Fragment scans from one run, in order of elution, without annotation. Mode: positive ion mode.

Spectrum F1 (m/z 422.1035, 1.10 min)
137.0460 : 674
224.0396 : 1000
229.0242 : 79
290.0108 : 76
290.0608 : 656
290.1727 : 78
311.0358 : 184
329.0420 : 558
330.0409 : 118
355.1865 : 94
356.0804 : 408
357.0999 : 78
383.0237 : 94
422.1093 : 143

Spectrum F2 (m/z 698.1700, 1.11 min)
137.0461 : 1000
208.9776 : 81
269.0885 : 320
298.0542 : 79
327.0034 : 459
328.0064 : 70
345.0135 : 207
346.0168 : 59
430.0966 : 181
455.0442 : 58
459.0460 : 94
563.6595 : 89
564.1458 : 77
591.0829 : 115

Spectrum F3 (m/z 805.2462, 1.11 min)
119.0289 : 30
137.0467 : 1000
138.0471 : 54
269.0888 : 438
271.0939 : 24
290.0628 : 25
327.0256 : 25
478.9772 : 24
537.1725 : 195
538.1734 : 49
541.4238 : 28

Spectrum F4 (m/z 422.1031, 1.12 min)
137.0476 : 854
193.0016 : 299
206.9955 : 149
208.9721 : 213
211.0135 : 305
224.0399 : 878
250.9874 : 549
268.9924 : 293
290.0655 : 646
311.0301 : 436
329.0408 : 1000
330.0486 : 180
356.0827 : 491
383.0330 : 162

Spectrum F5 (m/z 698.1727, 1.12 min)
137.0467 : 1000
152.0588 : 79
208.9749 : 129
233.0259 : 79
269.0887 : 443
326.0408 : 160
327.0029 : 309
345.0198 : 183
430.0902 : 123
430.1089 : 166
459.0480 : 121
563.6553 : 113
564.1323 : 96
591.0981 : 135

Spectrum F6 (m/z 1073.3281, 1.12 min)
137.0464 : 1000
138.0515 : 22
269.0881 : 715
270.0546 : 22
270.0916 : 54
536.7798 : 22
537.0296 : 23
537.1174 : 36
537.1693 : 974
538.1747 : 207
539.1622 : 22
539.1899 : 28
610.0654 : 22
760.0323 : 23

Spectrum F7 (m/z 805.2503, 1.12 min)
137.0466 : 1000
138.0446 : 72
255.9883 : 40
265.0016 : 40
269.0895 : 454
299.0378 : 39
317.0225 : 58
319.9372 : 46
328.0194 : 40
341.0203 : 40
422.1183 : 59
537.1656 : 353
537.2208 : 39
539.1843 : 48

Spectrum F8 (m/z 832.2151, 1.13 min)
137.0462 : 1000
152.0617 : 241
269.0858 : 419
271.0991 : 169
284.1060 : 218
292.0682 : 177
311.0321 : 169
327.0034 : 576
345.0100 : 201
459.0477 : 183
556.6052 : 151
560.1516 : 177
563.6510 : 151
564.1257 : 567

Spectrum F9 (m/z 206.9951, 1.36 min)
84.9544 : 90
98.9780 : 90
105.0688 : 110
132.9611 : 121
134.9741 : 241
137.0871 : 110
147.0017 : 131
151.9757 : 90
162.9705 : 97
164.9837 : 197
174.9722 : 110
182.9965 : 93
200.9890 : 90
206.9955 : 1000

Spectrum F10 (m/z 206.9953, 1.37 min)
98.9732 : 85
132.9587 : 196
146.9766 : 85
151.9691 : 126
154.9526 : 104
158.9690 : 107
162.9738 : 67
165.0287 : 70
185.0474 : 70
189.0085 : 104
189.0830 : 56
193.9892 : 130
203.9557 : 104
206.9937 : 1000

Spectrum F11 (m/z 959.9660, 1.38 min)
246.8774 : 91
281.0564 : 91
455.4142 : 107
661.9448 : 103
693.9608 : 119
711.9301 : 144
773.3691 : 86
778.3460 : 91
809.7654 : 91
812.8471 : 123
828.3947 : 99
922.0140 : 144
957.9955 : 222
959.9686 : 1000

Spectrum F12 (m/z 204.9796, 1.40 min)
98.9752 : 284
116.9861 : 407
132.9565 : 216
132.9890 : 157
134.9928 : 191
146.9791 : 211
150.9719 : 225
158.9767 : 319
162.9958 : 221
176.9824 : 1000
193.9916 : 211
195.0180 : 431
195.9918 : 162
204.9805 : 152

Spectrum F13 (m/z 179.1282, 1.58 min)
86.0783 : 148
86.0907 : 185
91.0551 : 321
98.9739 : 204
116.9858 : 395
119.0502 : 1000
120.0536 : 272
129.1018 : 191
130.0856 : 154
134.9945 : 161
147.1078 : 161
159.9638 : 167
174.9670 : 173
179.1290 : 593

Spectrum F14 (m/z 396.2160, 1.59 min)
86.0592 : 48
129.0997 : 39
137.0709 : 20
180.0778 : 22
198.0878 : 24
202.1184 : 23
311.0970 : 21
335.1609 : 20
337.9492 : 22
365.6989 : 24
389.1606 : 21
391.2154 : 28
393.2842 : 24
396.2155 : 1000

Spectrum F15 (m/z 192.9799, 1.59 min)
74.9310 : 222
75.0478 : 244
75.9505 : 185
116.9677 : 207
123.9655 : 193
132.9612 : 296
134.9901 : 200
135.0432 : 1000
148.9504 : 185
164.9885 : 526
168.9812 : 370
170.9719 : 222
171.9878 : 533
192.9819 : 267

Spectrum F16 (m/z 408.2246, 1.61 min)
129.1052 : 141
141.0695 : 64
199.0773 : 66
201.0869 : 146
226.1285 : 53
268.1798 : 89
325.1696 : 97
351.7000 : 70
359.2018 : 108
373.9344 : 55
400.1943 : 61
405.8918 : 61
406.4012 : 62
408.2229 : 1000

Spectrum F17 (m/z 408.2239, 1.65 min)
84.0450 : 146
86.0966 : 114
143.0861 : 111
263.1580 : 207
277.1604 : 301
296.1741 : 131
311.6902 : 111
326.1877 : 141
326.9639 : 111
355.2100 : 183
374.8850 : 111
396.4653 : 153
402.2209 : 294
408.2210 : 1000

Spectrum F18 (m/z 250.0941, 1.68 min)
119.0368 : 39
120.0299 : 14
136.0623 : 681
137.0504 : 22
155.1165 : 19
162.0759 : 25
195.0303 : 27
207.0170 : 34
227.9373 : 15
233.0739 : 14
250.0931 : 1000

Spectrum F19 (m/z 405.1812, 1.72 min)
86.0977 : 153
87.0598 : 89
98.0598 : 131
104.0520 : 124
129.1024 : 108
138.0597 : 89
157.0985 : 303
185.0930 : 479
201.1104 : 92
239.0650 : 96
274.0505 : 197
316.1453 : 223
362.9746 : 129
405.1816 : 1000

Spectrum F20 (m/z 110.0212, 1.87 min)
86.0069 : 329
87.0059 : 449
91.9504 : 58
96.0098 : 1000
99.0128 : 387
99.9471 : 96
100.0305 : 120
105.0173 : 257
108.0200 : 216
108.0829 : 79

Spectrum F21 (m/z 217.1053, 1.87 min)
99.0419 : 98
132.9547 : 188
133.9647 : 105
142.9655 : 98
150.9679 : 173
155.9735 : 154
156.9756 : 169
173.9876 : 398
174.9653 : 165
183.0182 : 169
192.9801 : 102
193.0004 : 259
211.0004 : 105
217.1059 : 1000

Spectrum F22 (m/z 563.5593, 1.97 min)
129.1024 : 426
136.0624 : 1000
181.0951 : 329
199.1052 : 269
231.0424 : 265
314.0310 : 221
330.0622 : 245
389.1457 : 261
428.0465 : 333
508.0063 : 245
556.2987 : 281
560.4997 : 249
561.3018 : 289
563.5536 : 735

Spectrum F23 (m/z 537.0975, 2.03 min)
86.0960 : 193
120.0797 : 182
131.0821 : 142
136.0606 : 1000
199.0696 : 171
265.1573 : 142
428.0020 : 142
428.0342 : 258
441.2369 : 138
464.1323 : 138
507.9984 : 204
509.0101 : 149
535.4217 : 233
537.0976 : 415

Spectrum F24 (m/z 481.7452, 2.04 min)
84.0802 : 156
86.0974 : 1000
116.0668 : 94
129.1002 : 154
134.0444 : 200
136.0657 : 121
185.0957 : 229
247.1292 : 412
358.6867 : 137
377.1914 : 112
415.2274 : 160
415.7292 : 90
473.2421 : 98
481.7463 : 279

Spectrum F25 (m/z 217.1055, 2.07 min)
88.9641 : 44
115.9576 : 57
132.9591 : 110
140.9880 : 86
142.9552 : 70
151.9720 : 44
152.9338 : 36
154.9404 : 46
155.9742 : 179
173.9853 : 207
192.9938 : 95
202.1456 : 46
209.0977 : 63
217.1036 : 1000

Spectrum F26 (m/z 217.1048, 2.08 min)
81.0157 : 109
116.9858 : 63
132.9658 : 136
135.1040 : 76
140.0050 : 93
150.9713 : 103
155.9776 : 66
168.9802 : 86
173.9902 : 76
177.0005 : 83
181.0871 : 113
191.0189 : 109
210.9821 : 93
217.1040 : 1000

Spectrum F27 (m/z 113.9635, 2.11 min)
90.9476 : 343
113.9642 : 1000

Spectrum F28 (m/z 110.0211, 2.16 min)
87.0040 : 1000
99.0155 : 321
99.0385 : 115
105.0165 : 142
107.0200 : 119
110.0208 : 289

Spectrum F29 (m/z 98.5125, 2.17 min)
86.0107 : 226
86.9924 : 149
87.0047 : 357
95.0149 : 131
95.9941 : 154
96.0089 : 1000

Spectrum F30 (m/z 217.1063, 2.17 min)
88.9717 : 53
112.9891 : 55
122.9864 : 70
129.9937 : 53
137.0255 : 66
140.9252 : 53
147.0299 : 59
150.9701 : 148
156.9756 : 51
173.9829 : 180
174.9525 : 55
192.0000 : 53
192.9797 : 68
217.1053 : 1000

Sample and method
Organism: Mus musculus
Instrument: maXis
Sample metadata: health: autism spectrum disorder model
Data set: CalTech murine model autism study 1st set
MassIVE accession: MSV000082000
